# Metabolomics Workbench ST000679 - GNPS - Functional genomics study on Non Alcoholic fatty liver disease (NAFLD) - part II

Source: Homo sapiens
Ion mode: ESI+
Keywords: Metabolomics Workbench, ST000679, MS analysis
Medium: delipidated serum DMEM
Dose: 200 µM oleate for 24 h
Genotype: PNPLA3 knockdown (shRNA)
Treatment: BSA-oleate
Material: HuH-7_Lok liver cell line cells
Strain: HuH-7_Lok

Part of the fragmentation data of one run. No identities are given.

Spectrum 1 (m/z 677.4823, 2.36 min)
59.062:1 91.061:1 133.086:1 184.074:2 351.241:1 535.408:3 536.390:3 557.191:1 617.195:1 617.306:1 617.395:1 617.499:1 631.315:1 677.479:100

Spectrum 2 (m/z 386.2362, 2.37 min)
345.210:100

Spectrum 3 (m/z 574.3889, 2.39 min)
149.022:42 205.086:36 279.157:100 296.185:4 574.388:44

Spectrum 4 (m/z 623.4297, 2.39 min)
104.103:3 217.051:5 261.043:6 317.124:6 345.211:72 367.180:3 386.338:10 482.399:4 503.206:4 511.166:5 511.176:3 525.363:4 563.306:5 563.327:4 567.226:29 623.423:100

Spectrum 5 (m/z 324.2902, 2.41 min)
112.057:1 123.077:1 135.120:1 139.012:1 149.022:16 159.115:1 167.099:1 173.131:1 179.106:1 181.057:1 187.135:1 205.087:4 223.100:1 223.114:1 223.136:1 241.151:1 247.252:1 279.099:1 279.158:12 282.181:2 289.155:1 289.169:1 306.287:1 307.216:1 307.262:6 307.292:1 324.287:100

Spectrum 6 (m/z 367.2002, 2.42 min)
88.112:34 89.114:10 205.087:2 266.181:2 280.102:4 301.144:2 307.151:1 307.231:5 307.260:1 322.315:9 367.201:100

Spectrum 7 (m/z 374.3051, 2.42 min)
88.114:6 119.089:3 133.101:1 134.098:1 139.070:1 147.115:1 168.093:3 246.226:1 265.252:1 283.263:2 312.319:4 312.333:1 314.127:4 333.219:1 339.208:3 339.254:1 339.283:6 357.180:2 357.258:8 357.277:3 357.290:15 374.300:100

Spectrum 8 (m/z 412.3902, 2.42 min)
59.063:30 227.127:4 351.231:5 352.225:18 376.315:92 395.354:6 412.387:100

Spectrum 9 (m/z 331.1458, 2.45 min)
59.064:10 91.054:22 92.060:10 98.983:11 119.087:7 149.022:29 150.025:21 176.988:6 205.084:10 205.095:9 206.083:8 210.963:7 220.124:100 223.138:5 225.072:6 235.149:87 236.122:8 251.144:12 253.000:8 281.106:9 282.256:11 301.171:6 313.125:13 313.314:6 313.337:7 313.358:6 314.145:39 331.144:92

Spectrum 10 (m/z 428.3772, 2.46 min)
59.063:4 311.295:63 321.204:3 327.228:20 369.128:5 387.239:7 411.165:4 411.177:5 428.375:100

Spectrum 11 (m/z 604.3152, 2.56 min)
321.208:21 322.215:21 604.311:100

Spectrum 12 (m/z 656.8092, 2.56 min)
525.179:7 526.181:4 527.185:10 581.241:27 582.241:9 583.249:39 637.305:78 638.307:5 639.311:100 640.313:14 654.327:13 656.810:28

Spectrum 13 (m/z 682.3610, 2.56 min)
525.180:2 581.238:10 637.304:20 682.362:100

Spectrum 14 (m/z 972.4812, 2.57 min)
581.242:21 637.304:100 638.311:18 654.331:44 655.334:6 972.479:27

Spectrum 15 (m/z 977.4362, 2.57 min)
659.285:100 660.293:9 977.436:81

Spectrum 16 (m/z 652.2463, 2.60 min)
184.069:9 295.191:5 296.198:7 321.212:18 322.221:10 579.205:8 579.233:18 581.234:9 592.461:17 635.286:100 637.309:22 645.304:6

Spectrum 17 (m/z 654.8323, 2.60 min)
337.024:7 393.086:7 469.117:4 525.180:21 581.242:68 582.247:18 637.305:100 638.311:56

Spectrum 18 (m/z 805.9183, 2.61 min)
321.218:4 525.172:2 581.247:36 637.305:54 637.335:9 656.265:7 656.287:9 659.297:4 769.382:12 787.516:2 797.376:4 797.387:5 797.412:36 797.894:8 805.923:100

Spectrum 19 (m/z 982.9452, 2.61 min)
581.238:10 637.305:98 638.311:9 654.332:21 675.262:100 676.264:11 982.943:40

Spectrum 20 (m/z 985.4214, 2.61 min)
637.306:21 638.306:32 639.310:5 654.327:14 655.334:28 659.288:82 660.300:10 675.261:100 676.268:13 678.261:4 985.427:98

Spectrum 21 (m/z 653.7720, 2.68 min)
525.180:11 581.242:37 637.304:100

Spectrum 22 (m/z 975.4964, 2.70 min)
581.238:18 582.247:6 637.305:100 638.308:54 654.331:18 655.333:10 659.286:79 660.291:40 966.942:6

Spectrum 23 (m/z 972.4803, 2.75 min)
581.238:16 637.305:100 638.310:8 654.331:30 972.479:29

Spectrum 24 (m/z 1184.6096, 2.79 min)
397.201:6 531.273:100 548.301:6 637.303:27 654.332:11 1184.602:62

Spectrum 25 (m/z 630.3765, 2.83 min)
100.112:5 119.088:4 133.067:1 177.085:3 243.095:1 263.138:3 343.171:1 351.088:1 352.328:2 355.061:1 357.181:1 397.191:5 411.185:2 489.361:2 504.976:2 518.987:2 531.276:28 570.278:3 630.381:100

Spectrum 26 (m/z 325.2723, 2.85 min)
88.113:5 97.026:1 109.100:2 110.106:1 149.017:1 149.027:3 150.034:3 159.112:1 166.046:1 167.099:3 181.076:2 205.090:3 206.091:2 223.106:5 223.121:2 267.157:3 272.241:3 280.155:5 280.177:1 283.187:2 284.170:1 290.253:7 307.266:2 308.197:2 308.261:2 308.274:5 308.295:2 325.270:100

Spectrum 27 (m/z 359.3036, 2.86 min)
81.068:3 87.046:3 95.087:4 97.105:4 122.104:2 152.054:3 247.241:9 248.251:6 249.257:5 256.964:7 265.250:3 266.259:8 267.253:9 267.270:8 285.266:3 298.950:3 299.279:10 301.141:30 301.160:10 339.289:6 340.292:8 341.300:40 342.081:3 342.099:22 342.236:4 342.292:3 342.310:8 359.300:100

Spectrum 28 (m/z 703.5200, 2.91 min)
173.068:1 184.069:2 321.207:9 343.190:1 346.044:1 346.996:1 347.016:2 347.039:1 347.225:13 425.216:3 425.345:1 643.158:1 643.274:3 643.310:3 643.354:3 662.274:1 662.301:4 685.383:1 685.434:1 686.418:2 703.516:100

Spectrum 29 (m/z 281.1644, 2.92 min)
122.031:4 149.022:56 150.026:88 151.028:100 205.085:4 206.090:6 207.093:21 281.165:23

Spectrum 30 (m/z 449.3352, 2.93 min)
59.063:35 88.114:2 171.145:2 184.066:3 348.210:2 348.229:12 363.322:2 386.333:13 396.347:4 414.342:15 431.356:5 449.339:100

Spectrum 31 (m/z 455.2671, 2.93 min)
321.210:100 335.225:4 395.246:23 455.269:75

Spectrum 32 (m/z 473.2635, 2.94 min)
59.063:14 88.111:13 162.020:3 413.216:1 413.237:4 413.256:3 413.281:2 415.262:1 432.233:10 438.953:1 455.335:3 473.261:100

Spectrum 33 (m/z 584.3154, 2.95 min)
107.054:5 159.079:17 175.013:5 219.174:4 231.086:3 301.145:11 483.199:6 539.257:69 539.288:8 567.338:3 584.311:100

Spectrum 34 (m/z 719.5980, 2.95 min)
363.308:100 659.292:5 719.596:32

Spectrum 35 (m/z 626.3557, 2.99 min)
88.112:13 104.102:2 184.071:11 525.305:2 566.222:4 626.361:100

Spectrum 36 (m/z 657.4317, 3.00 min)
301.141:100 379.284:45 527.194:14 553.241:6 584.257:9 640.301:31 640.331:16 657.422:6

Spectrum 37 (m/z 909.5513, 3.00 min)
553.256:100 909.551:31

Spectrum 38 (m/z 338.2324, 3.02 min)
59.062:100 60.065:18 60.082:23 119.084:4 121.105:4 126.058:4 233.157:14 237.124:6 254.179:13 255.154:6 296.140:10 321.230:7

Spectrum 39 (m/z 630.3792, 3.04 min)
100.112:18 119.082:11 133.080:1 261.103:1 261.118:2 302.147:1 397.196:3 451.317:1 469.308:6 490.966:1 510.304:10 510.337:5 529.310:11 529.340:9 531.268:19 531.292:13 570.257:9 570.340:4 570.389:10 613.357:4 630.381:100

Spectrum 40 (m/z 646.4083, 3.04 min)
341.305:11 395.309:4 433.230:3 505.388:50 646.406:100

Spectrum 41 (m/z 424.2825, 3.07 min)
59.063:3 96.993:3 121.015:1 133.083:2 161.096:2 222.126:5 236.138:2 237.149:26 239.147:8 239.158:1 265.146:2 266.152:9 297.267:1 303.979:3 315.270:4 323.221:15 362.050:2 366.211:2 383.202:3 389.316:6 406.335:4 407.326:23 407.375:2 422.263:2 424.282:100

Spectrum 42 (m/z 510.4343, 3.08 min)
89.059:4 133.080:5 177.105:4 177.120:4 184.066:4 283.175:16 299.302:4 432.183:4 493.336:3 493.414:62 510.431:100

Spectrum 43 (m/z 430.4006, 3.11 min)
59.063:51 60.065:3 69.073:3 72.078:3 88.109:17 97.099:2 102.127:11 111.037:3 118.087:2 147.111:5 149.016:4 207.204:3 311.290:5 341.309:27 353.176:4 367.290:8 372.326:6 389.231:17 395.279:15 395.323:4 412.308:9 412.365:11 413.217:11 413.249:4 413.327:11 413.350:30 430.395:100

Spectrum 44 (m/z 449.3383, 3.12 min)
59.063:46 367.281:32 386.353:2 389.264:3 414.344:4 432.343:2 449.337:100

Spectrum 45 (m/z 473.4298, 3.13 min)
59.063:100 88.114:18 195.077:10 301.134:7 309.224:7 373.239:4 373.253:4 390.202:5 413.260:32 415.259:6 437.241:6 438.339:6 455.304:10 455.379:26

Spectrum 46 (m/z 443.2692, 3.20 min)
309.211:54 323.225:100 383.249:25 443.270:58

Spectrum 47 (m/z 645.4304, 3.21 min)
177.090:4 301.076:5 301.141:100 361.143:5 367.287:19 585.406:7 645.424:18

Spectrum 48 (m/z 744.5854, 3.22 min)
59.060:1 133.082:1 184.077:2 273.256:2 309.200:1 313.320:2 392.291:1 400.303:1 400.323:2 400.352:2 526.265:2 561.432:3 575.378:1 585.446:2 603.534:5 603.578:2 629.561:4 683.551:1 684.502:1 684.524:1 685.428:1 726.478:1 726.510:3 726.526:1 727.553:11 744.581:100

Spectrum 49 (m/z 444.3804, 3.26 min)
59.063:37 309.208:3 310.213:9 323.225:9 324.228:33 384.250:11 444.378:100

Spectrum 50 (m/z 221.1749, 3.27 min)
59.058:91 67.054:48 119.082:64 161.089:100 193.160:27

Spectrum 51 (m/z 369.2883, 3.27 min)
228.192:2 301.135:1 324.324:25 352.315:1 369.287:100
